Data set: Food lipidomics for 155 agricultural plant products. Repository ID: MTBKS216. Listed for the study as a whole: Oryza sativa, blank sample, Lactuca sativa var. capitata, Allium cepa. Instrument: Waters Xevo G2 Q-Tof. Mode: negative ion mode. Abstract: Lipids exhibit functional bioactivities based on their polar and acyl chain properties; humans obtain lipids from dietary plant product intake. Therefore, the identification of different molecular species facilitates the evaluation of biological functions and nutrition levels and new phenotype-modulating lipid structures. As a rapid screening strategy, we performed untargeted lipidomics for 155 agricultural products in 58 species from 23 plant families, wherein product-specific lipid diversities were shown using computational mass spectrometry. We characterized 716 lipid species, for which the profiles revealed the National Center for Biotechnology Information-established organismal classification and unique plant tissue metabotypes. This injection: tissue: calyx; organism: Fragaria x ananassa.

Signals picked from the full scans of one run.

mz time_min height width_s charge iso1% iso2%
100.933 13.92 3.6e2 2 - - -
106.040 13.92 2.0e2 2 - - -
187.862 13.92 2.2e2 2 - - -
160.838 13.93 3.8e2 2 - - -
138.023 13.94 1.3e2 2 - - -
276.736 13.95 2.3e2 1 - - -
195.813 13.95 2.4e2 2 - - -
122.031 13.96 1.4e2 2 - - -
182.954 13.96 1.0e2 3 - - -
100.934 13.96 1.3e2 1 - - -
132.868 13.97 4.7e2 1 - - -
109.041 13.97 4.2e2 5 - - -
136.864 13.97 2.1e2 2 - - -
210.951 13.97 2.8e2 4 - - -
178.975 13.97 2.7e2 2 - - -
199.809 13.98 2.5e2 2 - - -
195.810 13.98 2.4e2 1 - - -
106.041 13.98 2.0e2 3 - - -
182.923 13.98 1.4e2 2 - - -
324.717 13.98 1.3e2 3 - - -
134.865 13.99 5.5e2 3 - - -
107.023 13.99 3.6e2 2 - - -
144.882 13.99 2.1e2 3 - - -
322.714 13.99 3.4e2 3 - - -
263.893 14.00 2.3e2 2 - - -
141.869 14.00 1.5e2 6 - - -
255.824 14.01 3.4e2 2 - - -
160.844 14.01 1.9e2 3 - - -
134.038 14.01 1.8e2 4 - - -
180.922 14.01 3.1e2 5 - - -
121.039 14.01 2.1e2 2 - - -
130.039 14.01 2.0e2 1 - - -
133.043 14.02 1.5e2 2 - - -
320.711 14.02 2.3e2 1 - - -
109.037 14.03 5.7e2 1 - - -
168.884 14.03 1.7e2 5 - - -
261.888 14.03 1.6e2 2 - - -
189.861 14.03 1.4e2 4 - - -
180.926 14.04 3.3e2 3 - - -
144.019 14.05 2.1e2 3 - - -
146.961 14.05 1.8e2 2 - - -
197.807 14.05 2.9e2 5 - - -
223.841 14.05 2.8e2 2 - - -
160.846 14.06 2.1e2 3 - - -
136.863 14.06 1.9e2 2 - - -
178.980 14.06 1.8e2 5 - - -
305.943 14.06 1.6e2 3 - - -
191.021 14.06 2.5e2 2 - - -
182.921 14.07 2.5e2 1 - - -
134.868 14.07 2.7e2 3 - - -
187.859 14.08 2.4e2 2 - - -
180.917 14.08 2.0e2 3 - - -
132.870 14.08 3.2e2 4 - - -
141.863 14.08 1.8e2 2 - - -
324.711 14.08 1.8e2 3 - - -
221.842 14.09 5.1e2 7 - - -
339.917 14.09 1.0e2 2 - - -
197.810 14.10 2.6e2 1 - - -
119.023 14.10 1.2e2 3 - - -
210.947 14.10 3.3e2 6 - - -
169.878 14.10 1.1e2 2 - - -
189.856 14.11 1.6e2 2 - - -
206.974 14.11 1.8e2 1 - - -
132.867 14.11 3.0e2 3 - - -
195.806 14.11 2.8e2 2 - - -
144.880 14.11 2.8e2 3 - - -
148.051 14.12 1.6e2 3 - - -
121.041 14.13 2.4e2 3 - - -
109.041 14.13 6.8e2 2 - - -
178.976 14.14 1.8e2 2 - - -
199.803 14.14 1.4e2 5 - - -
195.810 14.15 2.6e2 3 - - -
189.859 14.15 1.8e2 2 - - -
134.869 14.15 2.1e2 2 - - -
210.952 14.15 4.2e2 2 - - -
187.863 14.15 2.9e2 4 - - -
276.738 14.15 1.8e2 1 - - -
144.878 14.16 2.7e2 1 - - -
341.049 14.16 1.5e2 2 - - -
322.719 14.17 2.8e2 2 - - -
102.948 14.17 1.3e2 3 - - -
132.863 14.18 3.4e2 1 - - -
278.732 14.18 1.8e2 3 - - -
100.934 14.18 1.2e2 3 - - -
180.922 14.18 2.4e2 2 - - -
178.980 14.19 3.2e2 3 - - -
276.739 14.19 4.5e2 1 - - -
160.842 14.19 1.7e2 2 - - -
137.035 14.19 1.1e2 2 - - -
107.025 14.20 3.6e2 1 - - -
106.042 14.20 1.2e2 5 - - -
162.838 14.20 1.8e2 6 - - -
199.806 14.21 1.4e2 2 - - -
132.868 14.22 5.5e2 2 - - -
136.865 14.22 1.8e2 4 - - -
182.921 14.22 1.5e2 2 - - -
130.038 14.22 1.1e2 1 - - -
189.859 14.23 1.5e2 2 - - -
322.717 14.23 3.6e2 3 - - -
100.933 14.23 1.5e2 5 - - -
164.836 14.23 1.3e2 2 - - -
134.864 14.24 3.2e2 4 - - -
206.978 14.25 2.0e2 2 - - -
205.927 14.25 1.3e2 3 - - -
197.807 14.25 3.4e2 4 - - -
221.840 14.25 3.0e2 2 - - -
255.824 14.25 2.5e2 2 - - -
187.864 14.26 2.7e2 1 - - -
320.713 14.27 4.9e2 3 - - -
121.036 14.27 3.6e2 1 - - -
134.039 14.27 2.5e2 2 - - -
195.813 14.28 2.8e2 4 - - -
142.882 14.28 2.1e2 3 - - -
106.040 14.28 2.0e2 2 - - -
160.842 14.29 4.9e2 1 - - -
182.921 14.29 2.7e2 2 - - -
123.056 14.29 2.0e2 2 - - -
199.800 14.29 1.4e2 2 - - -
210.947 14.29 3.7e2 2 - - -
221.844 14.29 3.5e2 3 - - -
303.937 14.29 2.0e2 2 - - -
257.816 14.30 3.0e2 2 - - -
144.882 14.30 1.9e2 3 - - -
210.952 14.30 4.5e2 2 - - -
276.745 14.30 1.2e2 5 - - -
322.716 14.31 3.8e2 6 - - -
191.020 14.31 2.3e2 4 - - -
107.025 14.31 1.8e2 3 - - -
206.979 14.32 1.5e2 2 - - -
132.869 14.33 4.5e2 1 - - -
182.839 14.33 2.1e2 2 - - -
195.812 14.33 1.6e2 2 - - -
134.034 14.33 1.9e2 2 - - -
162.838 14.33 1.8e2 2 - - -
142.884 14.33 1.2e2 4 - - -
100.931 14.34 1.5e2 4 - - -
206.978 14.35 1.1e2 2 - - -
107.023 14.35 1.5e2 3 - - -
189.861 14.36 2.7e2 1 - - -
257.823 14.36 2.1e2 1 - - -
123.058 14.37 1.3e2 2 - - -
180.923 14.37 2.4e2 2 - - -
178.978 14.38 2.1e2 2 - - -
341.047 14.38 2.0e2 3 - - -
199.802 14.38 1.6e2 1 - - -
221.844 14.38 4.2e2 3 - - -
102.949 14.38 1.3e2 2 - - -
160.842 14.39 1.5e2 4 - - -
191.026 14.39 1.3e2 2 - - -
187.863 14.39 2.1e2 4 - - -
134.867 14.40 3.5e2 4 - - -
232.770 14.40 1.1e2 3 - - -
141.870 14.40 1.1e2 1 - - -
134.862 14.41 3.2e2 4 - - -
216.878 14.41 1.1e2 3 - - -
160.844 14.41 2.0e2 5 - - -
122.895 14.41 1.2e2 2 - - -
195.813 14.42 3.2e2 2 - - -
127.870 14.42 1.9e2 2 - - -
318.717 14.43 2.6e2 2 - - -
136.864 14.43 1.7e2 1 - - -
322.715 14.43 4.9e2 2 - - -
178.979 14.43 3.6e2 1 - - -
219.845 14.44 6.7e2 3 - - -
109.041 14.44 6.4e2 2 - - -
168.890 14.44 1.6e2 3 - - -
255.822 14.44 1.4e2 4 - - -
182.834 14.44 1.4e2 2 - - -
197.805 14.45 2.8e2 2 - - -
121.041 14.46 2.7e2 1 - - -
141.868 14.47 1.5e2 2 - - -
187.862 14.47 2.1e2 2 - - -
303.941 14.47 1.4e2 1 - - -
